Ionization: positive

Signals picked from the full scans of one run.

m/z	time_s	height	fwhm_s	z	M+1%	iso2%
187.924	283	1.4e1	10	-	-	-
185.985	283	1.0e1	8	-	-	-
127.039	284	1.3e1	26	-	-	-
108.517	284	1.0e1	7	-	-	-
231.053	285	1.5e1	13	-	-	-
128.031	285	9.1e0	30	-	-	-
181.929	285	8.1e0	10	-	-	-
155.972	285	7.1e0	13	-	-	-
119.957	286	1.4e1	6	-	-	-
178.990	287	1.6e1	8	-	-	-
223.065	287	1.1e1	13	-	-	-
182.962	289	2.1e1	49	-	-	-
225.076	289	1.9e1	5	-	-	-
124.955	289	9.1e0	27	-	-	-
103.959	289	7.1e0	8	-	-	-
135.969	290	1.9e1	46	-	-	-
111.971	290	5.1e0	10	-	-	-
281.050	291	1.6e1	8	-	-	-
130.965	292	1.7e1	14	-	-	-
108.963	292	1.7e1	11	-	-	-
126.967	292	9.1e0	15	-	-	-
175.036	293	1.6e1	7	-	-	-
391.283	293	1.2e1	8	-	-	-
112.014	294	1.0e1	8	-	-	-
185.924	295	1.2e1	8	-	-	-
109.513	295	5.9e0	8	-	-	-
119.957	296	1.3e1	10	-	-	-
110.976	296	1.3e1	11	-	-	-
902.337	296	1.2e1	8	-	-	-
187.928	297	1.4e1	17	-	-	-
369.109	297	5.1e0	8	-	-	-
112.958	298	1.6e1	32	-	-	-
159.964	299	1.3e1	16	-	-	-
267.894	299	1.2e1	8	-	-	-
231.046	299	1.0e1	10	-	-	-
195.920	303	9.1e0	9	-	-	-
108.960	304	1.8e1	4	-	-	-
558.274	308	1.8e1	5	-	-	-
124.957	308	1.6e1	8	-	-	-
127.036	308	1.1e1	11	-	-	-
